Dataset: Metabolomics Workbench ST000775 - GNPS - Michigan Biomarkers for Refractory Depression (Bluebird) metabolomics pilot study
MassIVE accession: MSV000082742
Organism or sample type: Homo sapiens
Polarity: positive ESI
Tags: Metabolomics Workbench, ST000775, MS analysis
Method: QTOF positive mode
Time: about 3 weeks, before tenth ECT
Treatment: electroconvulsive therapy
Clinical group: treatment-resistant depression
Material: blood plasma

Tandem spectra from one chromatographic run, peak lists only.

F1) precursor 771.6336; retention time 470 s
* 771.628, int 1000
* 630.618, int 740
* 612.608, int 250
* 753.632, int 103
* 264.269, int 48
* 184.074, int 41
* 710.585, int 31
* 390.375, int 18
* 712.539, int 8

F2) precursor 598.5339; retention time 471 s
* 563.502, int 1000
* 598.543, int 197
* 313.274, int 139
* 339.290, int 107
* 299.260, int 100
* 325.275, int 97
* 327.291, int 55
* 581.523, int 37
* 311.262, int 27
* 313.296, int 25

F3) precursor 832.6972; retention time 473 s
* 774.630, int 1000
* 184.073, int 160
* 630.617, int 95
* 803.125, int 84
* 612.606, int 80
* 670.634, int 66
* 792.558, int 37
* 652.627, int 37
* 773.513, int 30
* 691.604, int 30

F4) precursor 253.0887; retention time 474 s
* 195.036, int 1000
* 116.968, int 682
* 59.063, int 411
* 253.090, int 111
* 134.979, int 58
* 88.938, int 29
* 152.989, int 27
* 114.952, int 23

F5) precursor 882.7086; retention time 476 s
* 824.653, int 1000
* 882.699, int 198
* 184.074, int 101

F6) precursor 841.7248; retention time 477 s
* 783.577, int 1000
* 184.074, int 520
* 185.077, int 91
* 782.560, int 67
* 656.603, int 58
* 839.015, int 53
* 836.684, int 44
* 836.635, int 40
* 195.039, int 26
* 782.591, int 25

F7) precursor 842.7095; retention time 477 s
* 784.584, int 1000
* 184.073, int 540
* 766.654, int 217
* 835.664, int 104
* 604.601, int 88
* 680.656, int 69
* 59.063, int 67
* 783.576, int 33
* 264.269, int 30
* 662.644, int 23

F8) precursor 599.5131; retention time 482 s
* 599.516, int 1000
* 59.063, int 241
* 564.510, int 117
* 326.275, int 18
* 133.086, int 9
* 163.153, int 6

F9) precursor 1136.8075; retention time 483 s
* 1136.803, int 1000
* 632.634, int 466
* 1118.802, int 441
* 823.683, int 123
* 956.725, int 82
* 839.151, int 81
* 839.672, int 77
* 824.660, int 75
* 824.693, int 68
* 650.641, int 67

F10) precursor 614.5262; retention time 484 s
* 579.525, int 1000
* 340.293, int 304
* 314.278, int 294
* 341.297, int 225
* 315.281, int 189
* 313.274, int 172
* 339.290, int 149
* 597.536, int 89
* 578.520, int 53
* 577.517, int 32

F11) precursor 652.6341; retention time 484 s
* 652.626, int 1000
* 381.302, int 440
* 547.473, int 359
* 355.319, int 294
* 617.549, int 275
* 355.284, int 274
* 407.317, int 265
* 337.272, int 262
* 379.285, int 185
* 59.062, int 167

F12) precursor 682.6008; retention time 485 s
* 682.609, int 1000
* 664.619, int 233
* 88.076, int 211
* 665.458, int 208
* 646.614, int 87
* 609.409, int 58
* 553.321, int 47
* 369.356, int 41
* 595.588, int 38
* 665.579, int 34

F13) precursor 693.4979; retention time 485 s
* 633.472, int 1000
* 321.210, int 766
* 576.568, int 252
* 377.235, int 167
* 295.201, int 112
* 594.576, int 101
* 59.062, int 93
* 499.436, int 70
* 295.187, int 65
* 558.544, int 61

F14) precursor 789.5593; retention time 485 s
* 195.037, int 1000
* 184.073, int 471
* 185.076, int 62
* 116.969, int 51
* 186.077, int 16
* 125.002, int 13
* 134.978, int 11

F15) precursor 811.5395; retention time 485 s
* 617.513, int 1000
* 793.676, int 955
* 217.018, int 452
* 631.623, int 372
* 184.073, int 258
* 262.252, int 122
* 613.616, int 101
* 630.620, int 69
* 752.590, int 61
* 263.256, int 58

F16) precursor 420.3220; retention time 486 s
* 420.322, int 1000
* 411.315, int 225
* 162.946, int 126
* 325.045, int 93
* 385.343, int 71
* 264.269, int 70
* 222.020, int 59
* 250.253, int 52
* 360.035, int 43
* 313.004, int 39

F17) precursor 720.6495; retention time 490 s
* 720.643, int 1000
* 579.538, int 488
* 100.113, int 263
* 603.589, int 145
* 660.494, int 62
* 184.072, int 57
* 321.214, int 30
* 621.607, int 30
* 322.213, int 25
* 602.612, int 24

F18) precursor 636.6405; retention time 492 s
* 636.641, int 1000
* 59.062, int 178
* 618.625, int 144
* 264.268, int 76
* 601.521, int 62
* 430.374, int 32
* 339.286, int 31
* 337.277, int 25
* 618.590, int 24
* 601.569, int 20

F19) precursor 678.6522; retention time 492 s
* 678.649, int 1000
* 573.489, int 315
* 407.319, int 309
* 381.300, int 258
* 59.063, int 134
* 579.590, int 86
* 580.546, int 45
* 266.290, int 42
* 379.287, int 34
* 668.609, int 29

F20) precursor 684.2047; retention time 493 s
* 684.206, int 1000
* 429.093, int 235
* 341.022, int 208
* 355.072, int 138
* 221.092, int 46
* 281.052, int 32
* 400.991, int 26
* 207.033, int 26
* 489.983, int 22
* 324.991, int 18

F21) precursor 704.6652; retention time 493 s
* 704.665, int 1000
* 59.063, int 107
* 184.075, int 50
* 628.601, int 27
* 610.592, int 10
* 264.271, int 7
* 185.080, int 7
* 687.505, int 6
* 646.606, int 6
* 628.558, int 6

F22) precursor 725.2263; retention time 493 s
* 427.009, int 1000
* 621.043, int 1000
* 725.217, int 816
* 603.027, int 628
* 643.551, int 427
* 665.008, int 312
* 621.018, int 297
* 643.511, int 249
* 603.053, int 232
* 232.988, int 185

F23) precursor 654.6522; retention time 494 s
* 654.648, int 1000
* 637.307, int 214
* 59.062, int 174
* 581.241, int 42
* 184.078, int 38
* 619.546, int 34
* 525.175, int 19
* 296.295, int 16
* 581.266, int 14
* 600.604, int 13

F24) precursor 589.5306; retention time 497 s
* 589.524, int 1000
* 59.063, int 395
* 370.354, int 261
* 369.350, int 145
* 195.034, int 53
* 569.770, int 37
* 477.329, int 33
* 193.000, int 28
* 147.120, int 25
* 215.182, int 22

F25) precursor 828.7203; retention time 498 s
* 184.073, int 1000
* 810.680, int 624
* 648.630, int 226
* 630.622, int 192
* 816.706, int 127
* 817.700, int 113
* 815.698, int 93
* 770.602, int 77
* 818.706, int 77
* 264.268, int 75

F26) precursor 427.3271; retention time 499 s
* 427.330, int 1000
* 418.322, int 278
* 162.947, int 119
* 264.270, int 95
* 222.021, int 37
* 118.921, int 26
* 240.031, int 19
* 232.988, int 15
* 376.396, int 15
* 324.901, int 14

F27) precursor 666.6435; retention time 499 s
* 666.637, int 1000
* 648.627, int 266
* 631.567, int 232
* 369.338, int 186
* 337.274, int 115
* 300.291, int 32
* 59.062, int 28
* 282.282, int 27
* 264.270, int 22
* 630.614, int 20

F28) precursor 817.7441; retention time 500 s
* 184.074, int 1000
* 185.077, int 374
* 186.078, int 139
* 799.698, int 95
* 815.082, int 70
* 759.569, int 68
* 125.000, int 34

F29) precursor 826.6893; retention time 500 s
* 815.699, int 1000
* 778.608, int 346
* 184.073, int 324
* 654.616, int 166
* 816.709, int 102
* 779.619, int 25
* 768.596, int 20
* 655.624, int 16
* 632.629, int 12
* 797.693, int 10

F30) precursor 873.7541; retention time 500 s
* 815.701, int 1000
* 184.074, int 178
* 873.757, int 134
* 797.687, int 10

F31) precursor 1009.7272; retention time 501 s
* 815.701, int 1000
* 1009.728, int 222
* 184.074, int 131

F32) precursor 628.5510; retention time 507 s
* 628.547, int 1000
* 355.285, int 728
* 523.469, int 645
* 383.316, int 528
* 593.550, int 65
* 411.349, int 55
* 551.507, int 38
* 211.208, int 29
* 239.237, int 19
* 327.258, int 18

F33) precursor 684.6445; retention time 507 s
* 684.646, int 1000
* 666.638, int 246
* 648.629, int 227
* 630.622, int 28
* 368.389, int 26
* 280.262, int 23
* 298.273, int 23
* 422.385, int 20
* 281.258, int 14
* 422.412, int 13

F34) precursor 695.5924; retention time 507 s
* 695.590, int 1000
* 580.538, int 568
* 59.063, int 216
* 579.536, int 18
* 635.500, int 12
* 693.381, int 12
* 408.259, int 7
* 489.387, int 6
* 678.524, int 6
* 254.258, int 6

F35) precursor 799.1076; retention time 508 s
* 411.045, int 1000
* 217.017, int 551
* 605.076, int 366
* 799.108, int 135
* 587.060, int 108
* 781.086, int 60
* 184.074, int 54
* 781.061, int 23
* 393.029, int 18
* 393.045, int 17

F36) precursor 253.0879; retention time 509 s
* 195.037, int 1000
* 116.969, int 785
* 59.063, int 461
* 253.090, int 108
* 134.978, int 82
* 152.989, int 35
* 88.937, int 34
* 114.952, int 32

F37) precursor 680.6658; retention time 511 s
* 680.664, int 1000
* 59.063, int 199
* 409.329, int 189
* 575.499, int 152
* 663.450, int 145
* 381.298, int 139
* 604.605, int 56
* 547.471, int 48
* 607.389, int 42
* 551.328, int 30

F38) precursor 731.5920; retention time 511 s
* 731.595, int 1000
* 184.074, int 130
* 646.533, int 109
* 671.599, int 65
* 383.326, int 49
* 59.062, int 44
* 264.264, int 37
* 598.500, int 33
* 507.452, int 31
* 410.332, int 28

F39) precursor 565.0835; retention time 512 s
* 371.054, int 1000
* 195.035, int 280
* 329.008, int 118
* 565.086, int 90
* 311.000, int 50
* 353.042, int 29
* 116.968, int 29
* 268.951, int 27
* 295.007, int 19

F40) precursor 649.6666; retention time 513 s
* 631.621, int 1000
* 264.269, int 312
* 265.273, int 245
* 613.610, int 148
* 282.278, int 51
* 283.281, int 39
* 601.612, int 35
* 252.268, int 29
* 253.272, int 22

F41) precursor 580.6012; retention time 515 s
* 580.606, int 1000
* 562.589, int 260
* 268.302, int 243
* 578.648, int 87
* 286.309, int 65
* 240.274, int 60
* 312.325, int 59
* 563.567, int 31
* 285.300, int 19
* 562.645, int 18

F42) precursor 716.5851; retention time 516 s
* 716.585, int 1000
* 493.423, int 514
* 473.366, int 177
* 501.396, int 148
* 161.132, int 82
* 471.354, int 74
* 527.415, int 57
* 313.271, int 46
* 443.321, int 39
* 417.305, int 35

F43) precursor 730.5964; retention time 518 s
* 730.590, int 1000
* 507.436, int 159
* 547.464, int 79
* 670.614, int 78
* 184.072, int 75
* 625.515, int 75
* 459.353, int 67
* 457.331, int 65
* 547.491, int 64
* 527.411, int 62

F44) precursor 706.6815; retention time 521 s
* 706.680, int 1000
* 601.519, int 247
* 409.331, int 206
* 407.315, int 194
* 59.063, int 120
* 433.329, int 75
* 607.618, int 65
* 573.484, int 65
* 689.578, int 61
* 435.352, int 29

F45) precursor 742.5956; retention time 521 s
* 742.597, int 1000
* 519.441, int 540
* 527.410, int 167
* 499.382, int 136
* 471.352, int 73
* 161.133, int 48
* 443.316, int 37
* 311.253, int 19
* 473.365, int 19
* 525.408, int 17

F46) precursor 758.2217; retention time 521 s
* 758.218, int 1000
* 184.073, int 309
* 281.052, int 123
* 503.106, int 105
* 429.090, int 71
* 341.015, int 59
* 415.034, int 48
* 355.070, int 39
* 475.000, int 31
* 221.078, int 18

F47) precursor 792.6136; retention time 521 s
* 792.612, int 1000
* 473.362, int 192
* 569.456, int 189
* 493.387, int 65
* 161.133, int 50
* 525.397, int 44
* 471.346, int 36
* 285.241, int 31
* 603.529, int 22
* 775.594, int 21

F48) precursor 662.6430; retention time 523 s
* 644.631, int 1000
* 278.284, int 262
* 662.641, int 252
* 264.269, int 192
* 626.620, int 120
* 614.623, int 42
* 296.295, int 35
* 282.279, int 24
* 252.269, int 22
* 266.288, int 16

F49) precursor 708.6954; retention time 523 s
* 708.690, int 1000
* 59.063, int 127
* 691.484, int 33
* 603.529, int 29
* 433.327, int 18
* 435.338, int 18
* 413.339, int 18
* 575.476, int 17
* 650.647, int 13
* 385.339, int 13

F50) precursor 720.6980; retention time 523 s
* 720.693, int 1000
* 579.533, int 273
* 59.063, int 92
* 633.640, int 79
* 369.357, int 41
* 184.073, int 38
* 702.667, int 27
* 621.613, int 26
* 632.625, int 24
* 605.558, int 22

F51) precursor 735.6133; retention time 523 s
* 618.617, int 1000
* 636.627, int 288
* 264.268, int 210
* 600.609, int 80
* 282.276, int 36
* 184.074, int 31
* 419.345, int 20
* 418.333, int 20
* 250.253, int 19
* 252.268, int 18

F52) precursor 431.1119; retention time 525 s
* 237.082, int 1000
* 195.036, int 650
* 116.967, int 155
* 431.113, int 49
* 134.980, int 34
* 234.152, int 13
* 413.095, int 13
* 165.084, int 10

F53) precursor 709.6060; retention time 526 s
* 59.064, int 1000
* 618.625, int 547
* 692.636, int 482
* 622.593, int 366
* 664.478, int 283
* 594.522, int 268
* 59.076, int 225
* 217.022, int 208
* 651.660, int 187
* 60.064, int 114

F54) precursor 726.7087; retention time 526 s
* 726.704, int 1000
* 495.441, int 150
* 59.063, int 105
* 523.470, int 103
* 467.395, int 101
* 667.521, int 85
* 668.651, int 78
* 708.594, int 70
* 685.446, int 65
* 668.621, int 64

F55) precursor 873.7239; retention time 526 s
* 873.715, int 1000
* 195.035, int 179
* 237.082, int 125
* 815.693, int 53
* 600.505, int 50
* 184.076, int 49
* 838.718, int 38
* 59.062, int 27
* 693.705, int 23
* 856.706, int 16

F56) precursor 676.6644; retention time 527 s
* 676.660, int 1000
* 658.649, int 534
* 659.603, int 101
* 250.253, int 88
* 264.271, int 80
* 640.659, int 80
* 641.594, int 70
* 658.692, int 40
* 616.183, int 39
* 252.271, int 38

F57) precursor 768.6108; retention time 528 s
* 768.617, int 1000
* 545.457, int 401
* 473.363, int 109
* 525.397, int 89
* 523.376, int 58
* 527.411, int 54
* 499.376, int 48
* 471.345, int 42
* 161.134, int 41
* 547.479, int 26

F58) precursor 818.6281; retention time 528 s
* 818.630, int 1000
* 499.376, int 231
* 595.473, int 161
* 547.387, int 43
* 161.133, int 38
* 801.608, int 34
* 311.261, int 31
* 760.584, int 29
* 184.073, int 24
* 497.358, int 18

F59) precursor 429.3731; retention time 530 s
* 429.371, int 1000
* 165.090, int 239
* 371.053, int 131
* 195.036, int 79
* 401.345, int 37
* 205.122, int 34
* 163.110, int 34
* 383.323, int 30
* 177.091, int 28
* 411.356, int 27

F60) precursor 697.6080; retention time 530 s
* 697.606, int 1000
* 370.353, int 462
* 369.349, int 293
* 59.063, int 230
* 680.572, int 102
* 293.210, int 44
* 311.223, int 43
* 294.215, int 35
* 312.224, int 22
* 161.132, int 13

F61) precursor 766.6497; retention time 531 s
* 577.518, int 1000
* 493.393, int 506
* 184.071, int 409
* 467.367, int 302
* 684.641, int 238
* 707.510, int 215
* 88.076, int 187
* 467.389, int 153
* 499.395, int 135
* 581.533, int 134

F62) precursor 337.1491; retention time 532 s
* 279.092, int 1000
* 337.149, int 836
* 59.063, int 460
* 201.048, int 349
* 238.093, int 236
* 195.031, int 178
* 276.938, int 169
* 216.953, int 150
* 143.111, int 142
* 143.125, int 122

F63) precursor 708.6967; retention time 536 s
* 708.692, int 1000
* 409.333, int 223
* 59.063, int 219
* 575.500, int 199
* 437.363, int 188
* 411.348, int 119
* 547.474, int 95
* 435.346, int 87
* 463.380, int 84
* 632.633, int 71

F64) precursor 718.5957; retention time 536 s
* 718.596, int 1000
* 495.438, int 861
* 473.361, int 170
* 501.396, int 129
* 445.336, int 112
* 161.133, int 53
* 282.285, int 27
* 632.613, int 23
* 473.401, int 20
* 184.072, int 17

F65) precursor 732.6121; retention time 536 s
* 732.610, int 1000
* 411.353, int 172
* 184.074, int 153
* 672.630, int 129
* 549.484, int 97
* 459.352, int 71
* 674.628, int 61
* 715.587, int 53
* 673.647, int 37
* 431.318, int 33

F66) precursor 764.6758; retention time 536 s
* 764.680, int 1000
* 100.113, int 184
* 579.533, int 91
* 83.087, int 15
* 448.333, int 14
* 659.652, int 9
* 59.062, int 7
* 762.320, int 6
* 264.274, int 6
* 665.664, int 6

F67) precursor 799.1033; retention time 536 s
* 411.048, int 1000
* 217.019, int 585
* 605.075, int 311
* 799.107, int 164
* 587.062, int 56
* 781.098, int 19
* 393.040, int 18
* 409.739, int 13
* 525.417, int 11

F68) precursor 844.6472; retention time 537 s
* 195.037, int 1000
* 499.379, int 233
* 621.487, int 187
* 116.969, int 59
* 632.636, int 48
* 161.133, int 45
* 573.397, int 42
* 827.618, int 36
* 184.074, int 28
* 525.391, int 20

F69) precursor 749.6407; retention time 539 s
* 632.634, int 1000
* 650.641, int 320
* 264.268, int 228
* 614.623, int 95
* 59.062, int 61
* 543.440, int 44
* 282.280, int 33
* 432.353, int 27
* 433.355, int 26
* 521.461, int 20

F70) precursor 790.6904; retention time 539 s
* 790.685, int 1000
* 100.113, int 138
* 605.545, int 70
* 184.074, int 61
* 788.143, int 27
* 730.575, int 24
* 732.557, int 22
* 672.623, int 22
* 732.594, int 21
* 185.076, int 17

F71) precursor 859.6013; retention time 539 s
* 195.037, int 1000
* 794.562, int 369
* 184.074, int 250
* 764.506, int 230
* 842.714, int 211
* 777.597, int 187
* 799.602, int 145
* 550.491, int 116
* 561.350, int 114
* 760.589, int 106

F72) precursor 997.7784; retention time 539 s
* 997.786, int 1000
* 429.373, int 711
* 445.367, int 396
* 195.037, int 294
* 430.381, int 111
* 488.432, int 49
* 390.062, int 32
* 289.284, int 28
* 389.058, int 28
* 979.854, int 28

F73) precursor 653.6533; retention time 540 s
* 635.643, int 1000
* 653.659, int 309
* 265.272, int 181
* 266.275, int 122
* 264.267, int 100
* 617.629, int 98
* 633.636, int 81
* 284.286, int 30
* 283.282, int 25
* 605.636, int 23

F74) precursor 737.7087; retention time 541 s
* 632.630, int 1000
* 650.647, int 283
* 264.269, int 223
* 614.628, int 73
* 579.538, int 66
* 720.519, int 48
* 432.283, int 38
* 282.278, int 34
* 59.063, int 32
* 720.582, int 31

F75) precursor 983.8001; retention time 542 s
* 445.367, int 1000
* 983.796, int 792
* 429.372, int 245
* 503.426, int 131
* 789.606, int 76
* 427.361, int 39
* 307.300, int 38
* 289.289, int 37
* 463.373, int 37
* 789.649, int 31

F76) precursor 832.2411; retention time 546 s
* 832.240, int 1000
* 355.071, int 228
* 281.053, int 79
* 221.085, int 44
* 429.086, int 38
* 503.117, int 35
* 415.036, int 28
* 341.015, int 28
* 577.127, int 20
* 267.003, int 18

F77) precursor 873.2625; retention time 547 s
* 873.260, int 1000
* 195.036, int 167
* 184.072, int 95
* 59.062, int 59
* 554.426, int 51
* 856.699, int 36
* 553.417, int 34
* 815.724, int 32
* 650.539, int 32
* 856.652, int 29

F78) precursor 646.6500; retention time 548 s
* 646.647, int 1000
* 264.268, int 252
* 278.285, int 170
* 628.635, int 100
* 370.354, int 43
* 282.282, int 35
* 616.636, int 28
* 292.301, int 26
* 296.295, int 24
* 252.271, int 23

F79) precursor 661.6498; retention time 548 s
* 626.613, int 1000
* 346.333, int 80
* 360.354, int 80
* 643.654, int 24
* 644.626, int 21
* 293.206, int 17
* 407.336, int 10

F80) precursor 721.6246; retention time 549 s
* 721.618, int 1000
* 622.648, int 447
* 634.655, int 234
* 604.640, int 178
* 59.062, int 147
* 451.220, int 121
* 580.537, int 90
* 634.626, int 74
* 704.553, int 62
* 266.289, int 42

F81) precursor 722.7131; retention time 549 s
* 722.715, int 1000
* 59.063, int 131
* 521.460, int 48
* 646.658, int 41
* 623.656, int 39
* 425.360, int 35
* 451.376, int 34
* 705.511, int 30
* 423.349, int 29
* 477.397, int 26

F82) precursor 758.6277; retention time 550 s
* 535.473, int 1000
* 184.074, int 973
* 487.377, int 147
* 499.379, int 128
* 485.365, int 89
* 473.362, int 89
* 501.396, int 84
* 575.506, int 80
* 161.133, int 64
* 513.393, int 60

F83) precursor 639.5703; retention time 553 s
* 369.352, int 1000
* 195.035, int 378
* 622.320, int 305
* 604.535, int 146
* 622.591, int 83
* 385.326, int 74
* 622.527, int 67
* 445.356, int 66
* 621.398, int 61
* 229.211, int 61

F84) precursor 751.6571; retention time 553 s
* 59.063, int 1000
* 545.452, int 269
* 495.346, int 146
* 523.370, int 113
* 652.657, int 109
* 646.647, int 95
* 523.467, int 78
* 473.357, int 62
* 524.480, int 55
* 229.120, int 46

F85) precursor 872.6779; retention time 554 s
* 872.682, int 1000
* 623.500, int 220
* 649.518, int 124
* 525.394, int 92
* 551.407, int 50
* 575.410, int 32
* 855.657, int 27
* 161.132, int 24
* 337.275, int 17
* 527.407, int 16

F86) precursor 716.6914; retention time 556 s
* 716.693, int 1000
* 59.063, int 402
* 578.525, int 16
* 600.508, int 16
* 434.329, int 11
* 714.426, int 10
* 714.351, int 9
* 714.274, int 7
* 411.360, int 7
* 438.368, int 7

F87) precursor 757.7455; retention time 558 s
* 757.744, int 1000
* 100.113, int 446
* 697.584, int 333
* 337.242, int 104
* 338.246, int 81
* 83.087, int 28
* 355.253, int 19
* 356.256, int 16
* 696.594, int 16
* 715.595, int 16

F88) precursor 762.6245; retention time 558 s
* 680.622, int 1000
* 491.409, int 217
* 573.490, int 172
* 465.394, int 130
* 519.439, int 75
* 702.610, int 55
* 184.073, int 50
* 545.457, int 46
* 547.468, int 32
* 745.639, int 27

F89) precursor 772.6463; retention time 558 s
* 549.485, int 1000
* 499.376, int 560
* 501.392, int 434
* 772.641, int 405
* 527.409, int 173
* 473.363, int 141
* 161.133, int 116
* 770.162, int 30
* 547.728, int 24
* 237.221, int 22

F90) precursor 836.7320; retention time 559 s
* 836.728, int 1000
* 563.468, int 463
* 549.486, int 250
* 565.483, int 137
* 591.499, int 120
* 819.701, int 119
* 537.450, int 111
* 551.500, int 96
* 577.514, int 71
* 523.472, int 69

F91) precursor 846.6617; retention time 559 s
* 846.661, int 1000
* 501.391, int 292
* 623.502, int 202
* 573.392, int 74
* 161.132, int 48
* 313.274, int 17
* 829.617, int 15
* 311.238, int 13
* 829.649, int 10
* 788.614, int 9

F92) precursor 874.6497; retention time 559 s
* 680.620, int 1000
* 217.018, int 532
* 553.423, int 119
* 651.524, int 109
* 528.417, int 109
* 529.411, int 104
* 623.506, int 71
* 650.520, int 66
* 527.407, int 49
* 195.036, int 41

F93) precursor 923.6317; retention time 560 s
* 195.036, int 1000
* 863.573, int 94
* 429.374, int 72
* 116.969, int 69
* 729.612, int 61
* 863.657, int 60
* 863.544, int 60
* 429.361, int 45
* 863.615, int 43
* 59.063, int 42

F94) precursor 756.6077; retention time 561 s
* 756.605, int 1000
* 696.580, int 260
* 337.241, int 161
* 184.073, int 25
* 355.252, int 24
* 397.282, int 17
* 551.503, int 14
* 524.466, int 12
* 502.510, int 10
* 550.479, int 10

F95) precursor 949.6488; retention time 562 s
* 195.036, int 1000
* 949.648, int 706
* 116.968, int 64
* 946.553, int 19
* 867.686, int 17
* 59.063, int 17
* 373.301, int 14
* 889.650, int 14
* 809.618, int 13
* 803.651, int 13

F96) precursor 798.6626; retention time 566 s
* 575.501, int 1000
* 798.656, int 543
* 525.393, int 533
* 501.393, int 446
* 527.409, int 219
* 499.378, int 178
* 161.133, int 117
* 549.488, int 112
* 263.237, int 29
* 796.097, int 27

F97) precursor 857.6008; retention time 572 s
* 195.035, int 1000
* 762.509, int 177
* 792.557, int 173
* 626.522, int 150
* 663.571, int 122
* 840.668, int 109
* 822.609, int 78
* 116.969, int 62
* 774.534, int 58
* 600.517, int 55

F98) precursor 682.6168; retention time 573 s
* 682.625, int 1000
* 367.337, int 792
* 369.354, int 621
* 665.459, int 205
* 665.584, int 203
* 370.352, int 105
* 549.511, int 98
* 371.353, int 79
* 385.344, int 63
* 383.332, int 56

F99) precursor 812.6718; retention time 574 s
* 812.671, int 1000
* 589.516, int 554
* 527.407, int 182
* 513.394, int 93
* 525.391, int 90
* 795.632, int 76
* 197.080, int 70
* 515.409, int 59
* 563.504, int 39
* 161.132, int 36

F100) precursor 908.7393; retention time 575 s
* 908.747, int 1000
* 597.486, int 116
* 599.505, int 115
* 891.725, int 34
* 891.696, int 28
* 587.468, int 23
* 625.520, int 18
* 623.507, int 18
* 100.114, int 18
* 873.704, int 15

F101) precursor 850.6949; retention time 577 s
* 850.693, int 1000
* 627.535, int 374
* 527.410, int 318
* 551.404, int 83
* 601.519, int 78
* 833.666, int 55
* 339.289, int 50
* 501.395, int 45
* 577.424, int 43
* 161.132, int 43

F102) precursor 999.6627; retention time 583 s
* 805.629, int 1000
* 999.668, int 323
* 446.373, int 30
* 217.017, int 18
* 445.367, int 18
* 447.367, int 17
* 195.040, int 16
* 805.520, int 14
* 253.085, int 13
* 599.496, int 11

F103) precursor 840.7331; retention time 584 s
* 521.458, int 1000
* 519.441, int 703
* 823.682, int 553
* 601.518, int 452
* 625.518, int 291
* 573.487, int 256
* 597.486, int 247
* 567.439, int 224
* 569.459, int 208
* 575.504, int 182

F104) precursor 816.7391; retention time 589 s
* 521.457, int 1000
* 575.503, int 909
* 543.440, int 812
* 799.681, int 640
* 519.441, int 601
* 571.470, int 592
* 545.456, int 553
* 573.487, int 541
* 517.425, int 394
* 495.439, int 389

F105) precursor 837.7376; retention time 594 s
* 837.732, int 1000
* 578.520, int 326
* 577.518, int 131
* 552.510, int 126
* 606.552, int 89
* 551.504, int 75
* 524.478, int 52
* 580.532, int 51
* 550.491, int 50
* 820.716, int 34

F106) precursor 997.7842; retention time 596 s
* 429.372, int 1000
* 195.036, int 183
* 445.367, int 72
* 196.039, int 30
* 430.377, int 24
* 487.431, int 22
* 937.667, int 16
* 165.091, int 12
* 116.967, int 10
* 488.437, int 10

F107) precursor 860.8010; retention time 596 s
* 59.063, int 1000
* 843.711, int 498
* 521.451, int 102
* 857.986, int 98
* 577.521, int 95
* 573.484, int 94
* 547.467, int 86
* 549.489, int 81
* 601.522, int 76
* 575.505, int 75

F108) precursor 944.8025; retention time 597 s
* 623.504, int 1000
* 599.503, int 555
* 927.742, int 411
* 647.502, int 373
* 625.517, int 275
* 337.274, int 147
* 597.491, int 95
* 621.487, int 89
* 287.239, int 52
* 649.517, int 51

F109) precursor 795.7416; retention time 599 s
* 522.456, int 1000
* 521.449, int 847
* 580.531, int 633
* 578.512, int 523
* 520.443, int 453
* 550.486, int 451
* 579.528, int 447
* 496.438, int 390
* 495.439, int 375
* 523.462, int 375

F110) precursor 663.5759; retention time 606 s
* 663.567, int 1000
* 369.359, int 893
* 495.277, int 786
* 607.393, int 744
* 439.213, int 682
* 551.340, int 677
* 646.496, int 310
* 295.236, int 256
* 195.037, int 218
* 607.423, int 200

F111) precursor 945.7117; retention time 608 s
* 195.036, int 1000
* 624.502, int 519
* 600.506, int 499
* 599.504, int 253
* 623.502, int 240
* 928.745, int 171
* 672.509, int 150
* 313.276, int 100
* 501.358, int 78
* 671.505, int 63

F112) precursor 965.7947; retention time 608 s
* 965.789, int 1000
* 445.367, int 673
* 429.373, int 589
* 488.434, int 265
* 430.379, int 218
* 503.420, int 153
* 504.431, int 47
* 59.063, int 36
* 427.359, int 21
* 289.287, int 20

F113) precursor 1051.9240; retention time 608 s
* 1051.921, int 1000
* 1033.920, int 228
* 184.073, int 139
* 795.664, int 24
* 795.703, int 21
* 1016.831, int 17
* 1048.549, int 16
* 637.470, int 14
* 632.636, int 12
* 195.037, int 10

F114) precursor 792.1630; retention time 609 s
* 774.800, int 1000
* 521.458, int 694
* 519.437, int 630
* 184.075, int 431
* 495.434, int 422
* 518.537, int 378
* 493.443, int 368
* 492.511, int 337
* 575.487, int 298
* 551.483, int 260

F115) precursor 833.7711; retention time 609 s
* 576.507, int 1000
* 560.471, int 499
* 575.504, int 369
* 536.477, int 346
* 562.488, int 269
* 559.470, int 248
* 574.489, int 223
* 578.523, int 213
* 538.492, int 205
* 604.535, int 178

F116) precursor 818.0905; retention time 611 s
* 518.528, int 1000
* 551.504, int 443
* 800.750, int 382
* 800.806, int 221
* 520.543, int 215
* 547.478, int 205
* 518.552, int 195
* 252.268, int 193
* 579.533, int 192
* 184.072, int 191

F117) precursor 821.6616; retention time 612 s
* 548.475, int 1000
* 576.506, int 922
* 550.490, int 809
* 547.472, int 776
* 524.475, int 734
* 522.460, int 598
* 575.503, int 594
* 523.472, int 572
* 549.487, int 565
* 521.457, int 417

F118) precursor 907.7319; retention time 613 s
* 907.734, int 1000
* 429.371, int 749
* 825.692, int 634
* 430.380, int 456
* 445.366, int 449
* 902.730, int 99
* 889.737, int 85
* 446.380, int 33
* 427.349, int 25
* 403.370, int 22
